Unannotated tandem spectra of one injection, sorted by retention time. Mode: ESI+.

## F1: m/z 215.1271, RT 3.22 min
main peaks (25-100%): 215.125
other peaks (0-25%): 125.098, 154.131, 172.131, 190.998, 195.090, 197.113, 199.891

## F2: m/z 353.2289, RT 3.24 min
main peaks (25-100%): 353.229
other peaks (0-25%): 95.087, 139.048, 233.157, 253.099, 293.175, 335.214, 337.251, 351.175, 351.210

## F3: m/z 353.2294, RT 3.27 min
main peaks (25-100%): 351.217, 353.229
other peaks (0-25%): 91.058, 93.068, 95.088, 163.035, 334.207, 335.159, 335.217, 351.171

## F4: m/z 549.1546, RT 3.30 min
main peaks (25-100%): 233.079, 337.103, 337.160, 349.088
other peaks (0-25%): 165.049, 236.080, 309.162, 338.106, 339.109, 343.096

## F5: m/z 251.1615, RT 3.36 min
main peaks (25-100%): 251.162
other peaks (0-25%): 95.049, 97.099, 149.101, 191.147, 193.117, 215.134, 220.126, 233.185, 234.036

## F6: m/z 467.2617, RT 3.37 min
main peaks (25-100%): 465.240, 467.263
other peaks (0-25%): 185.105, 190.090, 230.112, 253.142, 269.030, 291.167, 447.254, 465.204

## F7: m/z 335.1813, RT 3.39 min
main peaks (25-100%): 335.183
other peaks (0-25%): 110.074, 124.091, 150.064, 175.078, 181.092, 222.071, 317.146, 317.200, 333.165

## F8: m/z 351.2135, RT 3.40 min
main peaks (25-100%): 351.214
other peaks (0-25%): 167.072, 235.092, 293.138, 293.174, 331.183, 333.208, 334.201, 349.163, 349.194

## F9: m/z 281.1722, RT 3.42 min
main peaks (25-100%): 125.092, 199.079, 211.073, 212.073, 221.083, 225.088, 232.181, 261.129, 265.099, 279.131

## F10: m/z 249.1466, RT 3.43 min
main peaks (25-100%): 249.143
other peaks (0-25%): 171.120, 175.113, 188.076, 191.142, 204.147, 215.125, 231.161, 232.102, 233.078

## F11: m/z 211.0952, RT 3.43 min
main peaks (25-100%): 149.060, 211.093
other peaks (0-25%): 91.056, 105.033, 109.097, 153.088, 178.052, 182.087, 193.157, 195.141

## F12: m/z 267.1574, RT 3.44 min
main peaks (25-100%): 267.154
other peaks (0-25%): 97.064, 99.083, 122.066, 130.125, 139.053, 174.106, 192.109, 209.119, 249.144

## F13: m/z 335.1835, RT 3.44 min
main peaks (25-100%): 335.181
other peaks (0-25%): 97.067, 99.081, 167.068, 175.090, 181.046, 204.100, 222.074, 265.141, 333.170

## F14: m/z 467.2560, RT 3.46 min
main peaks (25-100%): 465.234, 467.262
other peaks (0-25%): 165.088, 183.102, 192.086, 211.107, 251.161, 409.220, 465.158, 465.267

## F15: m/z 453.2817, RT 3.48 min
main peaks (25-100%): 451.260, 453.280
other peaks (0-25%): 163.038, 226.081, 227.126, 245.155, 433.249, 435.209, 435.281, 450.262

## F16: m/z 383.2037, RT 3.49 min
main peaks (25-100%): 381.187, 381.226, 383.203
other peaks (0-25%): 122.059, 127.080, 167.068, 207.145, 218.148, 321.166, 347.200

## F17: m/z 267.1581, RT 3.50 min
main peaks (25-100%): 267.156
other peaks (0-25%): 91.057, 97.061, 149.094, 189.159, 190.101, 220.128, 223.139, 225.044, 249.186

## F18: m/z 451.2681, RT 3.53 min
main peaks (25-100%): 449.219, 451.263
other peaks (0-25%): 137.056, 139.039, 141.087, 273.189, 365.198, 414.270, 415.246, 433.253

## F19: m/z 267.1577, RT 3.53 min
main peaks (25-100%): 267.156
other peaks (0-25%): 86.097, 117.072, 163.109, 163.151, 173.096, 189.089, 189.140, 207.135, 223.051

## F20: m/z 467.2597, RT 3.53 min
main peaks (25-100%): 465.246, 467.260
other peaks (0-25%): 143.106, 151.072, 223.135, 251.123, 281.139, 335.186, 343.228, 407.218

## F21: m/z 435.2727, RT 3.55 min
main peaks (25-100%): 433.218, 433.247, 435.267
other peaks (0-25%): 125.095, 181.057, 237.110, 245.141, 381.220, 403.135, 417.268

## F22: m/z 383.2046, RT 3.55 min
main peaks (25-100%): 107.054, 139.074, 161.099, 167.070, 290.214, 365.193, 365.248, 381.192, 381.237, 383.201

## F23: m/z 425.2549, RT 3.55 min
main peaks (25-100%): 193.122, 227.141, 237.112, 241.149, 249.176, 365.207, 423.195, 423.232, 423.263, 425.249

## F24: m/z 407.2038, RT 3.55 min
main peaks (25-100%): 405.190, 407.201
other peaks (0-25%): 118.049, 137.097, 149.064, 239.163, 347.178, 373.174, 388.212, 391.193

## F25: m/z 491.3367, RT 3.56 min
main peaks (25-100%): 138.097, 147.043, 165.088, 175.124, 193.124, 239.164, 251.124, 307.194, 437.299, 455.305

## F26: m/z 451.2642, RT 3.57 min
main peaks (25-100%): 449.257, 451.266
other peaks (0-25%): 181.083, 205.094, 243.171, 246.070, 264.136, 283.095, 375.224, 433.258

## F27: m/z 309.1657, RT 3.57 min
main peaks (25-100%): 309.169
other peaks (0-25%): 95.087, 142.941, 149.097, 155.111, 181.086, 231.144, 268.060, 291.195, 293.209

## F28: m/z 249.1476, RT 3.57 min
main peaks (25-100%): 249.146
other peaks (0-25%): 93.076, 99.040, 121.105, 159.077, 167.110, 187.127, 189.114, 231.219, 233.165

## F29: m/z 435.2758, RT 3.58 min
main peaks (25-100%): 181.050, 221.081, 245.128, 307.168, 309.214, 403.138, 417.202, 417.273, 433.226, 433.252

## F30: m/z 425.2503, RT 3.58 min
main peaks (25-100%): 391.191, 423.240, 425.255
other peaks (0-25%): 149.044, 195.103, 240.133, 273.080, 279.127, 405.221, 409.278

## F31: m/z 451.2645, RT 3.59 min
main peaks (25-100%): 449.255, 451.265
other peaks (0-25%): 191.106, 217.146, 251.129, 252.129, 433.259, 435.240, 435.275, 449.215

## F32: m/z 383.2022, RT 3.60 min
main peaks (25-100%): 123.040, 183.098, 367.266, 381.189, 381.220, 383.202
other peaks (0-25%): 99.079, 180.073, 181.129, 271.166

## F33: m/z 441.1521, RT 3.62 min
main peaks (25-100%): 441.150
other peaks (0-25%): 123.119, 183.094, 191.068, 226.064, 247.075, 287.149, 329.213, 438.247, 439.232

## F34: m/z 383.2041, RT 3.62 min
main peaks (25-100%): 383.205
other peaks (0-25%): 115.038, 123.042, 135.082, 163.004, 184.128, 325.126, 347.183, 381.198, 381.227

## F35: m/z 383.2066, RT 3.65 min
main peaks (25-100%): 123.042, 381.217, 383.206
other peaks (0-25%): 117.104, 119.087, 177.051, 349.199, 367.243, 381.153, 381.183

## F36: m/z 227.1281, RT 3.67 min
main peaks (25-100%): 163.115, 227.132
other peaks (0-25%): 81.057, 95.089, 127.077, 127.115, 181.118, 183.108, 209.156, 210.163

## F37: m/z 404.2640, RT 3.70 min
main peaks (25-100%): 118.052, 251.127, 404.262
other peaks (0-25%): 121.066, 240.079, 293.212, 311.220, 339.088, 349.206, 367.216

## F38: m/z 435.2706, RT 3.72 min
main peaks (25-100%): 435.265
other peaks (0-25%): 189.089, 207.069, 233.081, 233.124, 255.025, 279.120, 373.205, 401.257, 433.238

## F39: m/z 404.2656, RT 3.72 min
main peaks (25-100%): 93.070, 96.054, 111.083, 167.074, 203.148, 211.164, 227.153, 335.200, 387.216, 404.265

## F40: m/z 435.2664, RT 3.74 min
main peaks (25-100%): 435.271
other peaks (0-25%): 95.053, 181.059, 193.078, 290.180, 336.189, 417.260, 420.244, 433.217, 433.258

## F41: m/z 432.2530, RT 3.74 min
main peaks (25-100%): 121.102, 139.115, 165.090, 173.119, 287.152, 293.220, 311.216, 321.134, 330.840, 378.273

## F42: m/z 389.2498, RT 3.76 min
main peaks (25-100%): 389.251
other peaks (0-25%): 85.029, 165.094, 237.112, 336.265, 354.264, 355.263, 372.281, 387.229, 387.268

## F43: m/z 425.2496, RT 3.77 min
main peaks (25-100%): 143.107, 177.062, 380.232, 423.195, 423.249, 425.249
other peaks (0-25%): 147.121, 167.069, 231.133, 273.102

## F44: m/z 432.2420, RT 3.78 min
main peaks (25-100%): 245.140, 432.240
other peaks (0-25%): 139.108, 151.072, 173.136, 183.089, 310.231, 396.224, 414.235, 417.264

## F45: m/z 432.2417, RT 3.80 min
main peaks (25-100%): 432.240
other peaks (0-25%): 155.107, 167.072, 185.081, 240.108, 258.113, 293.216, 304.119, 414.224, 415.231

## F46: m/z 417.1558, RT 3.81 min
main peaks (25-100%): 167.072, 181.049, 191.074, 217.082, 231.125, 263.085, 335.087, 399.202, 417.154
other peaks (0-25%): 98.074

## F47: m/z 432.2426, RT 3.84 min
main peaks (25-100%): 95.049, 139.110, 294.212, 304.125, 379.291, 395.252, 414.226, 417.269, 429.181, 432.245

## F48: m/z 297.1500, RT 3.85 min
main peaks (25-100%): 89.059, 95.085, 205.087, 233.092, 250.094, 251.105, 277.223, 280.144, 281.167, 295.188

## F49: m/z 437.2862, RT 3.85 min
main peaks (25-100%): 437.287
other peaks (0-25%): 123.078, 139.107, 161.138, 248.101, 332.120, 347.211, 422.281, 435.240, 435.273

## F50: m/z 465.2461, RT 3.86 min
main peaks (25-100%): 251.126, 463.236, 463.259, 465.248
other peaks (0-25%): 147.122, 177.092, 211.079, 265.140, 309.167, 314.222

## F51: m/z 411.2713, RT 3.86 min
main peaks (25-100%): 125.093, 161.098, 251.161, 287.166, 292.106, 339.238, 375.260, 391.193, 409.213, 409.258

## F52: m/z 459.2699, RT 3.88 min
main peaks (25-100%): 175.105, 176.115, 233.080, 307.156, 397.224, 416.257, 417.262, 423.213, 457.188, 457.246

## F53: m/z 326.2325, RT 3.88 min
main peaks (25-100%): 99.047, 117.069, 119.085, 125.103, 127.073, 169.082, 176.080, 269.215, 291.177, 307.186

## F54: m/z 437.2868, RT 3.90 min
main peaks (25-100%): 435.263, 437.287
other peaks (0-25%): 157.084, 199.127, 213.131, 231.172, 243.122, 419.275, 420.284, 435.186

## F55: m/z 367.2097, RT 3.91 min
main peaks (25-100%): 111.123, 177.072, 205.158, 273.079, 275.077, 365.145, 365.192, 365.230, 365.691, 367.206

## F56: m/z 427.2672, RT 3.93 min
main peaks (25-100%): 83.048, 109.100, 125.096, 147.111, 167.073, 216.093, 227.128, 234.171, 393.262, 425.245

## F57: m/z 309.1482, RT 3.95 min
main peaks (25-100%): 122.066, 163.115, 235.075, 251.167, 273.149, 275.199, 291.191, 293.204, 307.184, 309.150

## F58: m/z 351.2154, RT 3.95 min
main peaks (25-100%): 349.193, 351.213
other peaks (0-25%): 167.071, 171.115, 189.131, 207.072, 251.122, 261.144, 276.167, 293.175

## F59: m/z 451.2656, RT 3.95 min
main peaks (25-100%): 449.254, 451.268
other peaks (0-25%): 110.075, 123.078, 162.062, 335.185, 393.218, 434.261, 435.234, 449.308

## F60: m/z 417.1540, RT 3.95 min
main peaks (25-100%): 167.070, 168.072, 169.085, 181.046, 191.071, 311.124, 380.260, 381.235, 415.207, 417.154

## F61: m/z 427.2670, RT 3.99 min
main peaks (25-100%): 427.265
other peaks (0-25%): 97.102, 107.086, 237.068, 265.145, 269.147, 375.250, 393.226, 411.245, 425.245

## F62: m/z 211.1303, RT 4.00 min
main peaks (25-100%): 135.119, 136.129, 149.063, 181.090, 193.159, 211.133
other peaks (0-25%): 152.063, 154.102, 165.167, 175.151

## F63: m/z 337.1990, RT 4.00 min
main peaks (25-100%): 337.198
other peaks (0-25%): 107.081, 133.117, 151.083, 199.156, 221.110, 275.213, 277.219, 289.205, 290.223

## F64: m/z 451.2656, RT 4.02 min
main peaks (25-100%): 449.247, 451.267
other peaks (0-25%): 163.079, 184.073, 225.108, 335.186, 336.185, 377.196, 393.226, 434.257

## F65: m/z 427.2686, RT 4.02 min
main peaks (25-100%): 183.101, 193.120, 425.257, 427.265
other peaks (0-25%): 91.055, 109.065, 155.107, 169.090, 233.173, 410.253

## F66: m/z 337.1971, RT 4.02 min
main peaks (25-100%): 337.198
other peaks (0-25%): 109.063, 135.085, 159.125, 260.167, 296.171, 319.195, 321.206, 335.180, 335.220

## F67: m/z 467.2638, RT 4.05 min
main peaks (25-100%): 251.122, 261.112, 465.245, 465.285, 467.265
other peaks (0-25%): 133.103, 167.073, 180.103, 211.091, 365.201

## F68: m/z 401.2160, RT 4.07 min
main peaks (25-100%): 183.102, 207.146, 213.109, 227.182, 228.170, 239.046, 289.184, 347.235, 383.258, 385.207

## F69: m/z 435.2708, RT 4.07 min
main peaks (25-100%): 435.275
other peaks (0-25%): 121.069, 165.056, 167.074, 184.080, 228.136, 245.136, 401.220, 433.232, 433.261

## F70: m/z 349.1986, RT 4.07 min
main peaks (25-100%): 349.197
other peaks (0-25%): 107.072, 167.136, 177.087, 181.037, 251.143, 263.158, 293.187, 332.186, 347.180

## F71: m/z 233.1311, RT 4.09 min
main peaks (25-100%): 233.127
other peaks (0-25%): 91.052, 92.055, 109.031, 121.060, 155.083, 155.103, 204.090, 215.091, 218.106

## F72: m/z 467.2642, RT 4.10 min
main peaks (25-100%): 129.057, 233.123, 267.134, 449.271, 465.254
other peaks (0-25%): 167.104, 175.116, 225.077, 251.125, 448.262

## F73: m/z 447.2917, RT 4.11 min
main peaks (25-100%): 155.074, 227.130, 261.115, 331.248, 357.254, 393.269, 411.297, 413.222, 431.257, 445.262

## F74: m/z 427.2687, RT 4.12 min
main peaks (25-100%): 117.094, 125.098, 147.087, 175.131, 176.142, 179.110, 221.161, 267.123, 425.250, 425.315

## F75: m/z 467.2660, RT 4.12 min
main peaks (25-100%): 465.250, 465.279, 467.268
other peaks (0-25%): 153.051, 165.090, 245.140, 251.136, 261.121, 335.188, 449.260

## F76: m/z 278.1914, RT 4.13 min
main peaks (25-100%): 218.107, 233.124, 234.131
other peaks (0-25%): 91.049, 105.072, 117.064, 155.078, 163.104, 191.080, 203.078

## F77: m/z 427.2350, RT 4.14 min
main peaks (25-100%): 427.237
other peaks (0-25%): 109.070, 175.136, 211.099, 359.239, 359.271, 391.258, 408.223, 409.269, 425.266

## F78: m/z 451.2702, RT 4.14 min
main peaks (25-100%): 449.256, 451.264
other peaks (0-25%): 139.080, 143.106, 233.121, 251.126, 251.163, 293.138, 309.166, 433.265

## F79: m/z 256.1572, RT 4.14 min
main peaks (25-100%): 163.081, 239.134
other peaks (0-25%): 105.037, 111.124, 117.093, 122.078, 164.081, 169.088, 195.220, 240.146

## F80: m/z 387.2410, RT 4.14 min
main peaks (25-100%): 131.043, 139.071, 151.033, 166.967, 189.092, 212.170, 256.092, 307.091, 307.190, 369.234

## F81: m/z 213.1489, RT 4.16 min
main peaks (25-100%): 149.129, 159.111, 195.132
other peaks (0-25%): 93.068, 95.083, 107.085, 133.093, 135.112, 177.124, 196.134

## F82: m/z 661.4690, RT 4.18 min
main peaks (25-100%): 195.131, 213.142, 277.214, 295.224
other peaks (0-25%): 155.100, 173.112, 177.117, 214.146, 296.221, 313.234

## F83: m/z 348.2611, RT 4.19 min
main peaks (25-100%): 173.116, 189.120, 195.135, 213.143, 277.206, 295.214
other peaks (0-25%): 109.062, 155.101, 229.059, 313.230

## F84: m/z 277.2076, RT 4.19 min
main peaks (25-100%): 233.134, 277.209
other peaks (0-25%): 107.048, 109.103, 127.087, 136.119, 149.030, 175.106, 175.137, 189.121

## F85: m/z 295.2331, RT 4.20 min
main peaks (25-100%): 125.090, 161.118, 189.113, 277.167, 277.207, 278.198
other peaks (0-25%): 162.117, 173.123, 193.132, 209.121

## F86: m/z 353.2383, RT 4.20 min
main peaks (25-100%): 351.193
other peaks (0-25%): 119.067, 137.053, 140.134, 174.132, 211.088, 253.087, 277.209, 298.211, 336.240

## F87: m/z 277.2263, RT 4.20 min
main peaks (25-100%): 135.115, 161.125, 173.132, 193.113, 198.049, 208.011, 221.151, 233.149, 236.244, 260.202

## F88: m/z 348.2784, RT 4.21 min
main peaks (25-100%): 81.076, 121.036, 155.081, 173.095, 173.118, 175.095, 187.116, 209.100, 295.201, 346.183

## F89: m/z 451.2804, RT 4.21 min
main peaks (25-100%): 349.171, 377.172, 433.237, 435.259, 449.241
other peaks (0-25%): 132.105, 174.130, 179.056, 229.097, 229.155

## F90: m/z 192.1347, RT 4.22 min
main peaks (25-100%): 192.136
other peaks (0-25%): 91.051, 93.072, 105.067, 107.051, 107.959, 119.048, 133.067, 133.111, 151.960

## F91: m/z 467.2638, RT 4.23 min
main peaks (25-100%): 107.085, 123.085, 185.115, 240.169, 251.128, 267.113, 300.055, 449.261, 451.271, 465.257

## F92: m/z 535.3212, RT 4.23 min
main peaks (25-100%): 156.078, 251.134, 351.190, 499.317, 532.276, 533.257, 533.305, 533.352
other peaks (0-25%): 121.062, 156.145

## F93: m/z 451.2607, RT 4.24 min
main peaks (25-100%): 167.059, 175.058, 249.134, 251.101, 317.165, 349.184, 431.169, 431.235, 433.224, 449.222

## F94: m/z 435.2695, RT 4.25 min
main peaks (25-100%): 435.266
other peaks (0-25%): 180.079, 181.047, 207.061, 209.083, 226.084, 417.147, 418.254, 433.253, 433.699

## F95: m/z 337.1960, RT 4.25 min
main peaks (25-100%): 335.218, 337.193
other peaks (0-25%): 139.089, 186.101, 217.153, 223.156, 276.161, 289.243, 319.279, 322.190

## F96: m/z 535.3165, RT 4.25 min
main peaks (25-100%): 533.292, 533.330, 535.321
other peaks (0-25%): 99.050, 175.090, 245.088, 259.129, 347.183, 419.223, 419.296

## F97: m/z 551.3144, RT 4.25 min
main peaks (25-100%): 184.068, 361.155, 515.266, 549.293, 549.373
other peaks (0-25%): 227.129, 309.169, 335.173, 433.198, 549.172

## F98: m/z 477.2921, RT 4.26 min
main peaks (25-100%): 101.059, 133.086, 139.123, 195.155, 337.235, 419.224, 457.261, 475.218, 475.254, 475.282

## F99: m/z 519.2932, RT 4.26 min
main peaks (25-100%): 155.105, 189.117, 247.128, 278.091, 290.174, 323.166, 421.278, 503.369, 517.281, 517.316

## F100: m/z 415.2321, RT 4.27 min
main peaks (25-100%): 415.227
other peaks (0-25%): 97.104, 125.096, 167.070, 189.113, 189.131, 191.105, 227.127, 243.120, 413.164

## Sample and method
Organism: Homo sapiens
Instrument: maXis
Preparation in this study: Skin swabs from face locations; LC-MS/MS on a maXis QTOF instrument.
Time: day 1, 8 hours after first use
Treatment: Colgate facial cleanser
Material: facial skin swab
Project: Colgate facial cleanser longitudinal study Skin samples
